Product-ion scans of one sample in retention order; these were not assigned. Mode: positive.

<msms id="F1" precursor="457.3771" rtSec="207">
<masses>425.269 443.279 407.255 397.278 121.099 355.190 245.227 167.032 191.178 109.099 253.125 119.087 135.114 329.177</masses>
<heights>1000 413 238 190 149 131 130 128 108 98 97 96 96 96</heights>
</msms>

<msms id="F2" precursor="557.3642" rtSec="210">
<masses>515.256 537.243 159.004 499.260 479.234 517.258 519.232 177.015 478.237 497.250 320.087 260.245 451.241 311.228</masses>
<heights>1000 724 500 493 487 468 461 455 455 455 410 397 391 385</heights>
</msms>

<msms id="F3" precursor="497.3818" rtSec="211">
<masses>481.254 476.276 223.023 177.013 457.259 495.227 495.283 479.232 226.112 494.218 95.089 468.192 473.148 164.002</masses>
<heights>1000 810 797 765 634 503 490 451 418 399 372 366 366 359</heights>
</msms>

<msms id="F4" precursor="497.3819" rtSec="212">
<masses>331.225 457.262 483.266 479.244 495.233 223.016 257.070 481.251 396.793 483.317 482.282 149.094 428.245 443.239</masses>
<heights>1000 927 813 781 781 708 667 667 625 625 594 573 573 573</heights>
</msms>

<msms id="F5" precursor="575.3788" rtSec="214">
<masses>557.212 496.247 177.014 497.251 451.230 531.248 558.216 452.242 279.029 196.109 259.244 479.252 159.005 298.223</masses>
<heights>1000 835 784 763 392 392 376 370 331 320 315 315 304 304</heights>
</msms>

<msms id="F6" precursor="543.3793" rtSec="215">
<masses>541.220 462.234 461.226 463.239 480.246 465.259 283.206 295.203 439.237 523.270 481.245 188.007 482.258 161.021</masses>
<heights>1000 393 221 157 138 119 111 109 101 97 96 91 87 83</heights>
</msms>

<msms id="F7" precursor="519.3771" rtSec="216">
<masses>273.221 439.246 440.250 255.210 421.238 274.224 501.231 169.049 167.031 175.147 173.131 159.118 502.228 481.256</masses>
<heights>1000 770 284 192 160 151 151 140 134 112 111 106 103 103</heights>
</msms>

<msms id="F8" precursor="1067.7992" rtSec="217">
<masses>607.233 608.239 609.238 527.239 528.248 544.218 503.247 483.267 541.222 648.279 390.437 439.274 1065.507 585.269</masses>
<heights>1000 393 224 92 84 77 61 60 59 58 56 56 56 54</heights>
</msms>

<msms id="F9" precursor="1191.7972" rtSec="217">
<masses>607.236 608.238 609.229 527.243 528.258 610.238 301.155 604.268 1067.442 505.274 634.793 608.318 231.021 306.671</masses>
<heights>1000 300 140 110 80 72 64 58 57 56 55 52 51 51</heights>
</msms>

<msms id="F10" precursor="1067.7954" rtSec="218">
<masses>607.236 608.237 527.245 609.238 132.993 542.224 625.240 505.263 519.235 605.211 610.249 464.246 380.961 465.267</masses>
<heights>1000 451 225 189 72 69 67 65 65 61 57 56 55 52</heights>
</msms>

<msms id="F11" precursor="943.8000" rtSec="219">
<masses>483.270 439.282 484.269 440.285 481.256 485.277 489.276 207.025 498.281 461.261 480.303 497.282 465.264 482.242</masses>
<heights>1000 561 260 176 142 138 120 115 114 111 103 103 97 94</heights>
</msms>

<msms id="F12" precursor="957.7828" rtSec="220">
<masses>497.250 498.254 409.268 499.255 515.292 483.270 511.305 453.260 501.287 440.283 439.277 467.264 297.221 512.305</masses>
<heights>1000 469 158 104 100 97 92 82 80 65 63 63 58 57</heights>
</msms>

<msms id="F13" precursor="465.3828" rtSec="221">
<masses>463.244 191.030 444.287 187.146 449.215 189.033 235.104 149.033 232.218 247.107 384.281 149.130 167.028 399.306</masses>
<heights>1000 493 461 221 196 177 161 158 158 155 150 142 142 142</heights>
</msms>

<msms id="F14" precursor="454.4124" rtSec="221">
<masses>422.267 183.028 180.064 439.247 394.272 217.108 395.273 182.080 257.225 413.258 168.067 274.090 236.135 167.034</masses>
<heights>1000 871 809 581 560 461 399 383 383 368 358 347 342 332</heights>
</msms>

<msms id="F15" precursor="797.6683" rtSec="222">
<masses>465.260 466.268 355.190 189.015 483.269 356.211 342.694 357.203 467.262 794.376 463.254 795.377 506.299 307.131</masses>
<heights>1000 166 161 92 59 51 51 49 47 46 44 44 43 41</heights>
</msms>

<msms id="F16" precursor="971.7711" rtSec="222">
<masses>497.253 498.245 409.269 465.259 481.291 501.281 448.732 451.241 466.267 453.264 138.975 297.218 159.008 316.236</masses>
<heights>1000 266 244 213 156 145 130 125 119 114 105 94 92 90</heights>
</msms>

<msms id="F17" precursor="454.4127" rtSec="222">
<masses>180.066 182.082 183.028 273.118 122.059 386.238 236.124 153.024 404.251 168.061 273.219 436.346 394.267 167.032</masses>
<heights>1000 789 709 383 368 318 295 291 291 283 280 276 261 257</heights>
</msms>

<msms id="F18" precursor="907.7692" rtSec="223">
<masses>465.260 463.246 466.264 464.249 189.015 467.267 905.523 191.030 297.218 298.224 483.263 468.278 478.260 575.233</masses>
<heights>1000 545 251 250 145 105 90 84 74 64 64 57 55 52</heights>
</msms>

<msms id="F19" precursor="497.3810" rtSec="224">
<masses>409.272 410.275 453.261 479.241 411.279 454.264 477.273 495.277 223.020 263.119 207.027 481.251 273.221 465.263</masses>
<heights>1000 375 168 70 65 52 24 18 17 17 16 16 16 16</heights>
</msms>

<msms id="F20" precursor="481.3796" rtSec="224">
<masses>463.245 437.256 479.243 189.014 175.146 167.070 254.144 430.221 445.257 231.109 203.189 285.212 386.219 439.273</masses>
<heights>1000 901 852 841 634 535 535 535 525 515 505 505 495 485</heights>
</msms>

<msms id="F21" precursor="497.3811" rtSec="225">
<masses>409.273 410.275 453.263 454.268 411.279 479.241 423.252 480.238 443.248 483.269 273.227 428.251 441.270 424.251</masses>
<heights>1000 355 146 47 30 30 25 23 19 19 18 18 18 16</heights>
</msms>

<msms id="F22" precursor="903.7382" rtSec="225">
<masses>463.247 464.248 465.255 297.218 189.017 315.234 481.258 466.262 298.221 467.276 504.268 482.262</masses>
<heights>1000 260 101 90 89 38 37 29 28 14 11 10</heights>
</msms>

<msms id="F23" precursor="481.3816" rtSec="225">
<masses>463.244 464.250 190.019 189.015 426.277 157.045 381.215 289.138 416.734 145.141 447.532 467.230 276.252 148.980</masses>
<heights>1000 818 439 309 304 270 226 217 217 213 213 209 204 200</heights>
</msms>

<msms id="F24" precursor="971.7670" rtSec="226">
<masses>497.252 409.270 410.272 519.228 463.244 499.250 431.251 513.231 498.253 511.264 453.259 423.258 531.233 527.253</masses>
<heights>1000 979 333 200 173 150 142 137 129 125 121 120 112 110</heights>
</msms>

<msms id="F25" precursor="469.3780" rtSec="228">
<masses>193.010 275.240 395.253 273.225 397.266 151.071 466.283 467.240 451.281 452.289 187.141 337.239 425.264 257.220</masses>
<heights>1000 810 561 396 375 350 325 312 300 253 240 240 236 228</heights>
</msms>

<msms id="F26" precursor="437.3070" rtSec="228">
<masses>274.244 125.094 119.088 139.036 225.132 371.268 319.134 138.062 209.095 303.119 95.083 188.150 201.166 205.022</masses>
<heights>1000 961 941 941 921 921 902 882 882 863 843 843 843 843</heights>
</msms>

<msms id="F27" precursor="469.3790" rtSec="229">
<masses>193.010 451.278 467.243 466.270 452.288 397.266 453.305 257.225 428.230 123.116 325.178 150.064 187.150 332.157</masses>
<heights>1000 362 321 267 258 255 252 233 229 223 198 195 195 195</heights>
</msms>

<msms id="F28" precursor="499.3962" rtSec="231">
<masses>497.274 175.148 231.218 461.223 481.253 223.016 265.121 455.278 497.351 332.139 396.231 438.269 157.000 418.132</masses>
<heights>1000 511 433 433 433 411 394 389 372 355 344 322 317 317</heights>
</msms>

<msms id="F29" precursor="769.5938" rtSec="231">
<masses>437.192 438.196 355.187 356.191 439.196 437.124 189.091 357.194 575.521 312.169 197.125 453.171 327.193 432.237</masses>
<heights>1000 329 258 94 43 27 22 21 20 20 19 19 19 19</heights>
</msms>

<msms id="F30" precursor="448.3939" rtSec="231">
<masses>429.261 385.279 411.254 367.267 163.151 203.175 275.233 201.167 430.267 187.148 412.258 257.225 189.165 217.197</masses>
<heights>1000 929 443 373 278 276 263 259 257 241 239 229 196 178</heights>
</msms>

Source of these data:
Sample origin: Cyanobacteria
Mass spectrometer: maXis
Preparation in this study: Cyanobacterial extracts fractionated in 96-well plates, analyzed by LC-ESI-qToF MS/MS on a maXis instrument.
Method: LC-ESI-qToF MS/MS, maXis
Data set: Cyanobacteria
